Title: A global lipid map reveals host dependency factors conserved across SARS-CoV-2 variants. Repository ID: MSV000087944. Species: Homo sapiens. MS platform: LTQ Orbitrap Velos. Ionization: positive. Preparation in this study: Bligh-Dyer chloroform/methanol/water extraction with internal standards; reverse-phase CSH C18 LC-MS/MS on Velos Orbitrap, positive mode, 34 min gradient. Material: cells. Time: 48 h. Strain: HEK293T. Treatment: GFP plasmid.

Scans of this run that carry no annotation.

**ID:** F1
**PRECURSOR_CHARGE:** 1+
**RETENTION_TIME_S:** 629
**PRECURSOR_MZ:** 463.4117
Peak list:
445.3914/1.000
446.2052/0.553
405.2550/0.480
403.3917/0.291
296.3381/0.282
431.2516/0.193
389.4503/0.139
385.3077/0.130
181.2287/0.116
380.8480/0.111
155.0727/0.102
265.1992/0.091
371.1570/0.087
235.1807/0.084
361.3395/0.080
327.3391/0.080
355.4088/0.069
345.0992/0.061
432.4202/0.060
359.2800/0.055
282.2705/0.052
410.3993/0.043
239.1517/0.042
454.2771/0.041
281.3437/0.041
247.3100/0.040
205.2575/0.038
395.4585/0.036
END

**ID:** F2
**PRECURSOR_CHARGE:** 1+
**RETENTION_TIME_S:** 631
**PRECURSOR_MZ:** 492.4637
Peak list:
474.3686/1.000
405.3873/0.518
338.3589/0.293
431.3496/0.030
264.1153/0.029
320.3536/0.022
418.3239/0.022
END

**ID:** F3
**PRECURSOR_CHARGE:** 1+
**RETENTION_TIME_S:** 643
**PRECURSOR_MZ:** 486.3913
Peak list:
469.4330/1.000
468.3871/0.715
360.2571/0.574
329.2992/0.524
405.1215/0.475
292.3382/0.329
442.3426/0.325
399.3275/0.261
428.3226/0.226
222.0916/0.216
272.2562/0.202
241.1138/0.186
336.2574/0.166
354.1453/0.160
146.9447/0.157
318.0128/0.156
253.1552/0.144
371.1158/0.137
297.2036/0.126
407.3172/0.119
445.3143/0.109
433.1997/0.098
291.1582/0.095
137.8186/0.093
104.9862/0.084
425.2055/0.083
409.2849/0.081
436.3773/0.076
END

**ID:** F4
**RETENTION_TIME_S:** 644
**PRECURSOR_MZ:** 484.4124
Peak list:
467.2877/1.000
466.2821/0.948
317.3658/0.343
256.2373/0.319
441.4754/0.313
427.0491/0.307
284.2007/0.274
399.3940/0.256
424.3240/0.200
368.0071/0.194
448.3571/0.192
475.2987/0.186
268.2921/0.185
301.3354/0.172
184.0029/0.164
269.2903/0.148
426.3516/0.141
157.0074/0.140
340.1333/0.133
413.1790/0.124
283.2851/0.123
446.3595/0.121
388.4699/0.113
240.2172/0.113
302.0950/0.109
425.5229/0.106
331.9556/0.104
440.3196/0.092
END

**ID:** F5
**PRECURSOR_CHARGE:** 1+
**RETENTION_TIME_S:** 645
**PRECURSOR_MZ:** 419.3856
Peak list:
401.4259/1.000
383.6742/0.443
293.2520/0.424
127.0946/0.306
274.9282/0.301
305.1853/0.198
177.1555/0.189
273.0570/0.171
337.1331/0.167
315.2232/0.159
294.3181/0.156
410.8411/0.150
335.1037/0.136
359.2376/0.132
313.2583/0.116
402.3430/0.107
277.2866/0.101
387.7736/0.101
133.1051/0.093
391.4256/0.088
350.1672/0.083
255.1458/0.082
377.3449/0.079
343.2495/0.072
137.1087/0.071
149.1794/0.068
341.3877/0.065
361.2196/0.058
END

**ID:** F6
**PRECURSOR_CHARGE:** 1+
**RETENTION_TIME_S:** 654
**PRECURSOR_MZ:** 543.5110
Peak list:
525.2808/1.000
526.2717/0.772
485.3386/0.475
442.4410/0.321
501.3633/0.320
462.2556/0.240
384.9565/0.218
429.3908/0.212
383.2288/0.194
259.1260/0.177
283.2852/0.174
461.1025/0.170
530.3903/0.167
393.4363/0.157
454.7717/0.152
309.3493/0.148
373.2518/0.145
428.2021/0.138
515.3644/0.138
456.3079/0.135
499.5566/0.134
267.1469/0.134
483.3751/0.132
458.9048/0.127
156.1714/0.123
243.0829/0.112
512.5654/0.111
376.1138/0.108
END

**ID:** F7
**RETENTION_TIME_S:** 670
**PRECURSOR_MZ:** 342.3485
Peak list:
282.3388/1.000
283.3068/0.680
268.2931/0.383
197.1992/0.358
251.2144/0.225
260.2028/0.202
228.2466/0.159
122.9620/0.153
232.1791/0.144
166.1383/0.135
296.0232/0.119
188.1872/0.117
222.2675/0.112
114.1328/0.111
239.1477/0.073
97.0658/0.062
284.9224/0.059
253.2440/0.058
234.0326/0.056
137.1645/0.026
236.2215/0.023
END

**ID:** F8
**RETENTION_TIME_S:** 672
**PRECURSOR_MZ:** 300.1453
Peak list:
268.3367/1.000
283.3181/0.444
282.2857/0.412
243.2592/0.118
273.3395/0.064
97.1256/0.046
157.1998/0.043
173.1645/0.031
99.1224/0.027
END

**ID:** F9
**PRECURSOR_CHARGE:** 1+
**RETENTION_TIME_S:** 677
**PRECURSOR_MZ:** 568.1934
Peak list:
519.0953/1.000
551.3982/0.705
550.4404/0.317
371.1042/0.285
510.3159/0.177
518.1987/0.158
485.5528/0.107
503.1197/0.099
549.4172/0.093
311.3555/0.080
411.2408/0.079
508.1016/0.069
476.3432/0.064
368.2900/0.064
536.5457/0.060
423.2672/0.057
213.1612/0.056
333.7132/0.056
464.5087/0.056
539.5007/0.051
330.1969/0.051
556.7874/0.050
214.0452/0.047
509.3278/0.045
301.2838/0.044
512.5184/0.040
355.2036/0.039
483.7165/0.037
END

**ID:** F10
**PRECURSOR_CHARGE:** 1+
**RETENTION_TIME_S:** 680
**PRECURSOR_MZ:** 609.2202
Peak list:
551.3436/1.000
591.5687/0.975
592.5191/0.491
541.2350/0.461
581.6115/0.340
527.3188/0.335
590.6379/0.334
599.9861/0.304
582.5109/0.290
548.3943/0.246
261.1806/0.240
524.2784/0.210
373.3939/0.196
580.6819/0.191
477.3391/0.188
352.2870/0.185
472.8092/0.182
579.5104/0.179
479.3543/0.175
493.2667/0.173
214.1267/0.167
359.4282/0.154
549.2283/0.153
421.4632/0.152
542.2184/0.148
437.3194/0.140
238.2961/0.138
239.1976/0.137
END

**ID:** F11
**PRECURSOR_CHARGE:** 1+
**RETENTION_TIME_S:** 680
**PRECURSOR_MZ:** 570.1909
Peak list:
553.4892/1.000
552.3904/0.820
521.0150/0.582
371.0980/0.385
488.3661/0.348
551.5272/0.274
272.2423/0.232
487.2575/0.192
311.2543/0.185
510.3479/0.161
373.1780/0.160
485.1038/0.145
512.5244/0.129
509.3084/0.107
504.9686/0.104
253.1650/0.099
153.1698/0.086
177.1529/0.086
481.0056/0.080
328.3515/0.072
535.3629/0.069
411.2560/0.066
568.4502/0.065
533.6221/0.061
467.6860/0.060
293.2916/0.058
528.4244/0.056
372.0571/0.053
END

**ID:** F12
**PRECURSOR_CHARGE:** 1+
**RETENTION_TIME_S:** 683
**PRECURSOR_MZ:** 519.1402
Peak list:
503.0579/1.000
281.0502/0.767
501.6945/0.168
500.5244/0.139
490.4141/0.096
459.2286/0.072
415.1125/0.071
429.2180/0.064
461.3531/0.058
475.4568/0.048
341.0237/0.046
437.3122/0.039
263.1672/0.039
285.9438/0.035
393.3304/0.035
297.2484/0.034
221.1440/0.031
298.7850/0.030
333.8088/0.028
251.7592/0.025
296.2878/0.024
473.4385/0.023
392.7140/0.022
383.2227/0.021
404.0557/0.020
END

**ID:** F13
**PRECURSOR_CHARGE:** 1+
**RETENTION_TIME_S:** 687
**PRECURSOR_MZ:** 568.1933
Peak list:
551.4915/1.000
519.1787/0.706
510.2971/0.442
311.2459/0.404
370.9497/0.335
470.3583/0.307
476.4102/0.302
486.4366/0.288
338.3708/0.278
549.7177/0.258
540.6302/0.237
454.3676/0.236
475.0016/0.218
508.4463/0.218
411.3737/0.217
507.8025/0.206
550.4648/0.163
557.3883/0.149
397.3920/0.144
452.1358/0.141
321.2926/0.140
438.3750/0.140
483.3731/0.132
505.5631/0.126
496.8927/0.108
378.3899/0.107
238.1726/0.104
488.0079/0.101
END

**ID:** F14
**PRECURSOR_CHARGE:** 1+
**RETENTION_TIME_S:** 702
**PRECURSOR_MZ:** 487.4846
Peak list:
469.3929/1.000
429.2518/0.335
400.4336/0.281
329.3757/0.274
346.3802/0.203
405.2958/0.167
414.3557/0.158
297.3586/0.123
478.7790/0.118
445.4875/0.107
459.4747/0.081
470.4625/0.079
428.1097/0.078
398.4462/0.077
360.2304/0.075
427.2054/0.074
280.7769/0.072
207.1757/0.068
253.1490/0.068
193.0934/0.067
339.2254/0.062
413.3340/0.060
349.9615/0.060
283.1885/0.058
304.2976/0.056
418.9174/0.053
345.0335/0.053
401.4428/0.052
END

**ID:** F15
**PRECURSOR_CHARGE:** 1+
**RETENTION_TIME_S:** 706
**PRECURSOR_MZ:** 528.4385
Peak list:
519.5110/1.000
441.3076/0.623
511.5163/0.543
510.5730/0.398
509.7945/0.269
470.2418/0.248
446.2669/0.228
315.3093/0.201
471.3009/0.176
443.3701/0.165
340.3350/0.141
448.2603/0.134
518.2415/0.128
383.2460/0.119
426.3894/0.116
372.2803/0.109
222.1829/0.109
406.3379/0.105
422.1371/0.100
209.0784/0.098
235.2483/0.098
447.0166/0.096
389.0652/0.093
451.4359/0.092
284.3344/0.089
353.2651/0.087
350.9070/0.087
362.3541/0.084
END

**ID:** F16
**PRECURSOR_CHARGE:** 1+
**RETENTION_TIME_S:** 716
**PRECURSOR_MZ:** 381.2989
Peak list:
381.3005/1.000
114.0921/0.015
END

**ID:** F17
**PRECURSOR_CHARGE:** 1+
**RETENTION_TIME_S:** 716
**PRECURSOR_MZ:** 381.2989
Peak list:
363.4062/1.000
323.1864/0.402
114.1321/0.291
321.0860/0.272
325.1974/0.185
315.3091/0.163
335.4038/0.116
297.3053/0.115
358.9390/0.115
95.1210/0.101
239.1784/0.099
281.2512/0.085
263.2154/0.080
185.0783/0.079
299.7666/0.078
179.1011/0.073
121.0622/0.069
256.2797/0.067
313.3542/0.061
349.4298/0.059
352.2056/0.059
293.2200/0.059
337.0005/0.057
161.1865/0.056
354.3401/0.052
233.0002/0.050
266.1097/0.049
119.1191/0.048
END

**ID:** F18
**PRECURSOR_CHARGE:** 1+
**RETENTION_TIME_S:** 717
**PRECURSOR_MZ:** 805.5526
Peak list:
414.3213/1.000
415.3274/0.617
413.3177/0.584
787.7251/0.040
END

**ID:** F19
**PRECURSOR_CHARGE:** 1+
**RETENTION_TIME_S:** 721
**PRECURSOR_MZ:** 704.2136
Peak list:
528.4807/1.000
431.1840/0.623
447.0914/0.562
430.1045/0.502
669.1304/0.292
686.3508/0.290
445.2238/0.199
373.1040/0.180
357.2104/0.159
371.1047/0.122
299.1772/0.095
297.1139/0.092
315.0570/0.089
354.9340/0.086
208.2504/0.084
283.1425/0.083
646.5298/0.078
629.6266/0.071
464.0705/0.068
576.5284/0.060
503.1182/0.058
622.5508/0.056
667.2686/0.055
223.2205/0.049
447.7892/0.049
429.0193/0.048
341.3179/0.048
396.3596/0.044
END

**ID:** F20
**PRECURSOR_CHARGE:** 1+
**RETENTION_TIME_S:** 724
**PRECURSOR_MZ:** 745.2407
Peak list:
685.2054/1.000
728.6769/0.556
727.5684/0.480
622.4357/0.430
687.6283/0.430
562.5035/0.347
273.2122/0.313
714.9765/0.296
523.5406/0.280
663.4198/0.270
686.4614/0.266
511.1823/0.217
669.8747/0.210
667.7828/0.205
593.2700/0.194
726.4775/0.192
549.6571/0.192
604.7274/0.172
481.6979/0.135
466.4523/0.121
283.2617/0.089
612.8338/0.080
656.9427/0.075
627.4426/0.068
671.6713/0.062
689.5334/0.059
578.9548/0.039
571.3624/0.028
END

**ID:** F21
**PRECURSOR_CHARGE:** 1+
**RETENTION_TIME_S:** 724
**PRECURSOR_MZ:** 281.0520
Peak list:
263.3291/1.000
237.2782/0.191
142.0856/0.156
155.1974/0.132
110.9943/0.128
128.0227/0.100
265.0013/0.079
181.1704/0.075
265.9908/0.050
248.2908/0.041
189.0847/0.035
140.1621/0.033
129.1095/0.033
264.2214/0.031
175.1551/0.027
END

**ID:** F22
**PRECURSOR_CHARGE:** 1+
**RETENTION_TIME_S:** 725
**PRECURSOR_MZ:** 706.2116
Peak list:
530.7477/1.000
675.4126/0.936
448.8963/0.869
433.1858/0.672
648.4772/0.602
555.6109/0.432
373.2627/0.415
671.0552/0.411
537.4869/0.402
209.0828/0.314
371.1422/0.314
299.1797/0.302
301.1236/0.299
445.4185/0.297
376.2865/0.283
580.3051/0.273
280.0435/0.264
431.4782/0.237
346.0116/0.215
470.3246/0.213
458.9651/0.211
545.4592/0.209
184.0975/0.182
447.1876/0.181
429.3196/0.180
403.9016/0.175
430.0737/0.173
644.3212/0.161
END

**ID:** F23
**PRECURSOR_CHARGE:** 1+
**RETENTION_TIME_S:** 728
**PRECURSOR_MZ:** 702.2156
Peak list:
429.2069/1.000
445.2094/0.768
667.0459/0.569
371.1711/0.519
355.1306/0.512
684.7469/0.427
685.5102/0.270
665.7435/0.223
380.0221/0.132
297.0047/0.127
644.5649/0.110
223.0412/0.102
656.4151/0.086
314.8180/0.082
568.2838/0.080
267.0530/0.063
686.2058/0.060
207.0811/0.059
341.1142/0.058
639.9865/0.057
503.3218/0.056
617.0948/0.054
643.6121/0.051
191.0897/0.047
149.0149/0.046
485.4773/0.045
519.2394/0.032
268.9332/0.028
END

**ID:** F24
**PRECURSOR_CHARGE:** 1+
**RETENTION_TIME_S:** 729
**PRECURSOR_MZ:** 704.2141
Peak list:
528.5831/1.000
372.0923/0.626
431.0913/0.585
686.4772/0.493
446.9716/0.440
670.4005/0.440
357.0907/0.426
315.9670/0.310
653.2086/0.262
445.7091/0.242
371.2687/0.233
267.2749/0.213
669.0400/0.204
458.5471/0.190
309.1105/0.173
373.1773/0.165
195.1526/0.136
355.1393/0.132
317.0952/0.114
502.8209/0.114
562.7445/0.099
430.3801/0.088
539.1326/0.087
358.0824/0.065
208.2010/0.060
697.0227/0.053
209.0173/0.044
356.3400/0.028
END

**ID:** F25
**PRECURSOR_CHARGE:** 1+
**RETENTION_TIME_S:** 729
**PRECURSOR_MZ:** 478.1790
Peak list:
371.0645/1.000
297.2068/0.266
461.4229/0.130
420.4830/0.051
459.4567/0.050
281.0701/0.048
419.4012/0.045
221.1109/0.040
355.1205/0.039
310.3578/0.036
273.0936/0.035
460.5199/0.033
442.3826/0.032
249.1015/0.031
371.8937/0.029
358.2554/0.025
433.0388/0.024
366.3874/0.021
END

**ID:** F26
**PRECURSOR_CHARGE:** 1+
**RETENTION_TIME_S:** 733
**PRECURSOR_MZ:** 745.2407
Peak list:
727.3590/1.000
685.4778/0.280
271.2705/0.266
728.5925/0.183
663.0185/0.155
736.5976/0.149
531.7104/0.109
686.2570/0.109
677.2169/0.108
605.3597/0.089
658.4274/0.085
438.9522/0.071
517.3048/0.070
529.6702/0.065
363.3067/0.064
615.1107/0.064
687.2932/0.063
161.0092/0.061
609.0181/0.059
491.3445/0.059
541.1105/0.058
604.5316/0.056
477.3464/0.054
311.3612/0.051
701.1888/0.050
478.3894/0.050
669.5920/0.048
586.6638/0.048
END

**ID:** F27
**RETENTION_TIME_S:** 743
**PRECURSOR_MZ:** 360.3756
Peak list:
341.3902/1.000
342.4186/0.532
328.2652/0.091
302.2342/0.070
165.0378/0.068
302.9866/0.055
316.9753/0.050
116.0281/0.047
138.1115/0.045
226.2361/0.043
121.1407/0.040
268.2567/0.040
315.9288/0.034
244.1477/0.034
282.2172/0.033
270.3079/0.027
312.3251/0.024
END

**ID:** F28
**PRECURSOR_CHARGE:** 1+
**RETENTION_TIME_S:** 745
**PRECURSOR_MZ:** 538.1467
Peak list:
104.1074/1.000
184.0746/0.149
167.9806/0.141
495.2841/0.065
417.0336/0.048
301.0626/0.047
517.0788/0.043
226.7749/0.031
149.0459/0.030
225.0543/0.028
509.5762/0.028
365.6750/0.027
467.3015/0.026
407.4253/0.026
211.2183/0.026
153.9801/0.025
226.7534/0.025
194.2006/0.025
151.9581/0.024
287.3467/0.023
END

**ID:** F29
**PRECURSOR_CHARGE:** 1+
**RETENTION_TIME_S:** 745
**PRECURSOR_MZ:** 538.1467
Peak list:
521.2388/1.000
520.6256/0.834
167.9860/0.483
505.1214/0.469
281.0574/0.298
283.0942/0.162
519.4434/0.147
477.3581/0.115
495.3566/0.098
502.3854/0.097
454.4710/0.091
501.3262/0.086
505.9175/0.085
480.1903/0.082
456.6733/0.080
479.4822/0.077
314.1360/0.070
492.3383/0.066
282.3366/0.060
184.1951/0.056
299.1123/0.055
461.2915/0.055
463.2212/0.054
359.3674/0.047
238.8369/0.047
253.0953/0.044
382.1808/0.040
405.2572/0.039
END

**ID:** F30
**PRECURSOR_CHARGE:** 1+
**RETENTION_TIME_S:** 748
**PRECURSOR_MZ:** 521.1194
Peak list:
502.4626/1.000
503.4805/0.918
281.0533/0.775
223.0731/0.302
297.0972/0.264
299.0187/0.151
366.4088/0.115
504.4896/0.113
488.9854/0.078
206.9597/0.063
463.3083/0.062
439.2251/0.056
448.4301/0.054
505.1573/0.050
461.3911/0.044
282.1729/0.043
357.3613/0.040
367.1860/0.035
203.0721/0.034
460.3326/0.032
476.8000/0.031
478.4612/0.029
373.2670/0.028
349.1355/0.026
237.2900/0.024
415.4409/0.023
391.3011/0.023
477.5500/0.022
END

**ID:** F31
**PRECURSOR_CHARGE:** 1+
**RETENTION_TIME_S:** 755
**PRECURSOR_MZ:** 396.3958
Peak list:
336.3253/1.000
128.9535/0.625
94.9815/0.607
169.1691/0.550
229.9782/0.534
152.1474/0.475
END

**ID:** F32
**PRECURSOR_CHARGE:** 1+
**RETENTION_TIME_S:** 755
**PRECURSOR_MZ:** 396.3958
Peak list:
379.4102/1.000
338.3608/0.870
337.1394/0.579
193.2386/0.533
311.2552/0.480
317.3141/0.457
177.1696/0.446
341.6646/0.413
333.1315/0.391
134.1415/0.385
340.3671/0.378
129.1160/0.335
151.1674/0.322
307.2124/0.313
116.1324/0.311
264.0175/0.272
240.2267/0.263
308.3113/0.234
372.9451/0.232
268.2426/0.189
352.4085/0.171
184.2248/0.164
360.2612/0.161
192.2122/0.160
247.1843/0.155
314.2935/0.147
229.0948/0.143
350.4005/0.134
END

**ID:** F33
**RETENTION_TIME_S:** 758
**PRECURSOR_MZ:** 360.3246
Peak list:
359.3724/1.000
360.3735/0.149
360.3277/0.134
359.3329/0.021
359.3167/0.013
359.2949/0.008
END

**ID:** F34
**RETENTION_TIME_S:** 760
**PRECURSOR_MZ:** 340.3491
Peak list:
340.3540/1.000
257.2679/0.128
256.2646/0.039
258.2707/0.033
END

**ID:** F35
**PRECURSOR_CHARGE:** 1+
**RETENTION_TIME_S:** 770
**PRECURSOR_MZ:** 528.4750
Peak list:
470.4658/1.000
469.8007/0.241
510.4686/0.112
518.9465/0.108
511.5334/0.095
509.5825/0.060
519.6093/0.043
361.2992/0.041
441.4402/0.033
423.7088/0.027
369.3666/0.026
298.3044/0.024
447.2145/0.023
END

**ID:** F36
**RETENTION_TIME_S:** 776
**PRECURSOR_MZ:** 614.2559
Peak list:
447.2691/1.000
247.0907/0.271
207.0592/0.130
265.1016/0.112
249.1056/0.067
114.0919/0.040
142.0872/0.039
241.2182/0.032
326.2691/0.028
597.3989/0.027
288.1779/0.025
267.1168/0.022
END

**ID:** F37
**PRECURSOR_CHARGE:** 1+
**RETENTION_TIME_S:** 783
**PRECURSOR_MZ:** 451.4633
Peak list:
283.1987/1.000
268.3182/0.782
393.2986/0.681
285.2961/0.555
310.9579/0.525
442.9021/0.494
153.1542/0.473
183.1585/0.471
374.7052/0.469
241.2120/0.410
256.2920/0.382
363.3190/0.359
369.1690/0.345
223.1978/0.262
434.3665/0.240
193.1434/0.240
424.1325/0.225
295.0318/0.217
335.8933/0.207
401.1564/0.196
377.2311/0.180
395.3784/0.180
409.4013/0.178
394.2552/0.176
155.1211/0.164
97.0019/0.164
333.3206/0.163
365.2953/0.156
END

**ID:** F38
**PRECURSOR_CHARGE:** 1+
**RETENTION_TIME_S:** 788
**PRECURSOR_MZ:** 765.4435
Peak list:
747.5298/1.000
707.6084/0.703
683.1945/0.448
706.7507/0.380
433.2764/0.256
514.0974/0.239
702.8185/0.223
609.3940/0.211
591.5576/0.195
417.3042/0.191
144.0935/0.177
403.1589/0.170
641.6027/0.167
669.3684/0.164
329.1458/0.163
529.3371/0.161
521.1273/0.156
510.5346/0.156
441.5214/0.149
184.1303/0.146
278.0513/0.141
636.3582/0.138
482.3999/0.135
748.3651/0.134
633.8601/0.132
374.4583/0.121
492.3633/0.118
704.5660/0.117
END

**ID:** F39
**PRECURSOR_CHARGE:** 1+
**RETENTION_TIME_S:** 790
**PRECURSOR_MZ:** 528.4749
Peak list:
470.5084/1.000
510.5527/0.155
511.5203/0.133
469.1828/0.123
519.5032/0.099
509.5887/0.068
441.3692/0.051
445.8789/0.050
431.1747/0.036
343.3262/0.031
411.3021/0.031
430.4359/0.030
282.1902/0.029
493.4707/0.029
242.2580/0.028
447.1335/0.026
497.2283/0.025
400.3485/0.024
302.1726/0.023
232.0877/0.022
251.8477/0.022
427.3478/0.022
END

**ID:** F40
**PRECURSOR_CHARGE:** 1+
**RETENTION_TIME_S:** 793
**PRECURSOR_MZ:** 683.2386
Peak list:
665.4493/1.000
666.5747/0.662
623.1180/0.632
647.9294/0.608
601.0624/0.518
625.2396/0.504
469.0106/0.471
371.3547/0.470
607.2045/0.353
502.6971/0.344
646.8806/0.335
363.2033/0.305
329.3347/0.294
629.8484/0.256
277.2679/0.256
457.4802/0.245
624.6270/0.238
569.4580/0.230
536.5751/0.227
538.1783/0.212
535.3997/0.209
656.3705/0.207
426.3500/0.205
549.4254/0.199
598.8749/0.195
490.6670/0.192
638.5511/0.190
639.2094/0.187
END

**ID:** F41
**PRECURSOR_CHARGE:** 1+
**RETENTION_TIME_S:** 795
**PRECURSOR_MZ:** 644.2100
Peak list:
595.0492/1.000
357.0780/0.531
373.0930/0.510
355.0649/0.447
371.0630/0.299
447.1541/0.261
356.0990/0.257
609.1002/0.218
372.1223/0.203
593.7858/0.167
626.6747/0.153
445.3630/0.148
223.0977/0.132
446.2556/0.120
625.5468/0.105
225.1038/0.094
579.1425/0.078
224.1982/0.058
431.2430/0.055
627.5740/0.050
283.0733/0.038
207.1561/0.035
592.5342/0.032
297.0140/0.025
459.2295/0.024
585.5422/0.024
559.0609/0.023
209.1881/0.021
END

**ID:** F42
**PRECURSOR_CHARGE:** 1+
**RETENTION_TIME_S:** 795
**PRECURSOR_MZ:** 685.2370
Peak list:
561.5610/1.000
667.4786/0.847
668.4902/0.525
430.2092/0.403
457.1809/0.351
429.1112/0.299
603.3991/0.285
629.1002/0.283
625.8324/0.274
617.2449/0.244
570.5236/0.229
356.2343/0.213
341.3849/0.195
649.4941/0.169
624.7944/0.158
650.1083/0.153
599.6738/0.142
553.3679/0.142
342.1007/0.137
557.4926/0.136
626.9413/0.135
237.2172/0.119
355.1212/0.118
415.3616/0.114
407.2720/0.110
442.0719/0.101
203.1202/0.098
345.8636/0.097
END

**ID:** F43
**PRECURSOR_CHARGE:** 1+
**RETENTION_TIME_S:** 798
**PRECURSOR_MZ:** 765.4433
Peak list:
184.0130/1.000
735.9240/0.417
707.4650/0.382
684.0366/0.262
683.1656/0.241
747.4913/0.230
705.1995/0.187
727.1283/0.180
706.5425/0.171
253.1888/0.170
648.9023/0.166
453.0111/0.164
404.3312/0.155
686.3846/0.146
591.5277/0.139
624.9017/0.132
728.4005/0.131
185.1028/0.126
565.1753/0.118
748.6154/0.095
313.2720/0.093
605.5109/0.093
437.1856/0.090
731.5328/0.089
463.9449/0.084
482.2460/0.077
543.1019/0.074
626.0871/0.074
END

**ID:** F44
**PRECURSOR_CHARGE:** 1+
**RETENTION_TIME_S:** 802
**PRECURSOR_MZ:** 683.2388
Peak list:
665.6299/1.000
623.3133/0.669
341.2708/0.563
329.7632/0.493
601.4086/0.475
269.3362/0.435
399.4718/0.374
483.3955/0.329
543.0551/0.313
351.2084/0.268
615.2298/0.260
620.5649/0.251
401.3361/0.235
581.3845/0.216
273.1825/0.209
241.1638/0.206
295.2612/0.204
236.0005/0.190
339.3364/0.182
395.6534/0.182
568.4500/0.175
567.0090/0.175
585.5210/0.172
425.1216/0.170
263.8621/0.163
352.4028/0.154
639.2834/0.152
305.0249/0.143
END

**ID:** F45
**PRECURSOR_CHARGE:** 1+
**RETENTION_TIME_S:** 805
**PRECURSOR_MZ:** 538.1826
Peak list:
397.3991/1.000
521.1609/0.852
505.0942/0.434
429.0150/0.417
520.3168/0.341
283.0750/0.240
506.4750/0.234
371.0814/0.222
280.9875/0.210
519.2816/0.156
281.7712/0.151
225.1399/0.140
480.4565/0.105
503.9250/0.103
451.0192/0.081
526.2488/0.081
430.2992/0.081
155.1040/0.076
264.2925/0.070
207.0482/0.068
362.3150/0.067
242.1647/0.064
186.0248/0.062
198.1668/0.060
526.9094/0.059
436.9291/0.057
494.3644/0.056
223.0058/0.054
END

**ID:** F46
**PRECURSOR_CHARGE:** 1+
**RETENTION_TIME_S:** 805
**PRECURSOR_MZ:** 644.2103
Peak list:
627.5367/1.000
626.3821/0.614
595.0992/0.580
357.0820/0.457
356.0647/0.377
609.2405/0.354
355.1635/0.330
551.7859/0.261
373.0769/0.252
545.5072/0.228
544.4456/0.216
563.3153/0.214
447.2719/0.208
557.6125/0.205
584.4789/0.199
543.8453/0.193
583.6970/0.186
175.1527/0.183
501.4323/0.181
524.6566/0.181
635.2751/0.160
371.2164/0.152
459.1032/0.144
629.6981/0.132
625.2841/0.130
601.2800/0.129
381.3094/0.128
598.5363/0.121
END

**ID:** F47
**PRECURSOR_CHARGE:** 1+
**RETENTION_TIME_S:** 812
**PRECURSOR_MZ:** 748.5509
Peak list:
184.0132/1.000
522.3325/0.878
494.2269/0.828
730.3835/0.380
476.3298/0.361
504.3377/0.347
521.7160/0.064
607.5721/0.050
713.5752/0.044
410.4575/0.037
546.9816/0.036
689.4544/0.034
731.4009/0.034
690.5571/0.033
665.8197/0.033
563.5632/0.030
644.8000/0.027
590.4366/0.027
342.1367/0.024
660.4727/0.023
702.3117/0.022
729.3297/0.022
464.2958/0.021
687.6049/0.021
705.6171/0.020
END

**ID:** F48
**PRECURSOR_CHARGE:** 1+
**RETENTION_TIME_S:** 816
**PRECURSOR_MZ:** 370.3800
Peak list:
227.1285/1.000
128.1429/0.955
109.9162/0.933
257.1252/0.918
203.1532/0.915
222.0108/0.883
226.2203/0.875
105.0713/0.871
109.9845/0.849
94.8979/0.830
97.8815/0.769
END

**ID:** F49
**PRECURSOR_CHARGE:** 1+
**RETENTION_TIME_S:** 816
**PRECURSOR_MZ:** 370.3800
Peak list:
227.2085/1.000
353.4204/0.609
328.2435/0.194
312.3735/0.138
102.0730/0.098
310.3242/0.080
225.9359/0.066
309.3797/0.064
330.2312/0.062
298.3567/0.051
165.1940/0.048
241.2715/0.047
327.0978/0.045
88.1235/0.045
136.1633/0.044
278.1883/0.044
161.1368/0.040
214.1827/0.040
364.4143/0.038
282.0307/0.038
281.3503/0.035
272.3305/0.034
351.3608/0.031
170.0773/0.028
359.3204/0.027
205.2561/0.027
259.3153/0.026
334.3723/0.023
END

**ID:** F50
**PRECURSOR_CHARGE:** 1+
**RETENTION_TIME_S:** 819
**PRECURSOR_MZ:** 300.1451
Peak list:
268.2931/1.000
282.3535/0.588
269.3250/0.251
283.3112/0.206
243.1721/0.057
254.2681/0.043
200.0255/0.034
273.2741/0.029
199.1242/0.022
137.1080/0.022
END

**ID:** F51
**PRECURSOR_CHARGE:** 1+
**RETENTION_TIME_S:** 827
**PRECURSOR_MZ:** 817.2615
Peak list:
799.3750/1.000
505.2476/0.786
800.3433/0.450
433.1902/0.354
283.0334/0.177
535.4966/0.071
734.8105/0.062
649.1785/0.062
474.3469/0.056
750.2797/0.054
730.1022/0.051
521.7425/0.048
311.2007/0.047
313.3340/0.047
397.2366/0.047
487.2567/0.046
732.5696/0.046
757.6780/0.044
755.5609/0.042
477.3314/0.040
807.9298/0.040
266.0633/0.039
672.2783/0.039
530.7716/0.037
595.1858/0.037
702.1924/0.037
631.5248/0.036
326.2915/0.036
END
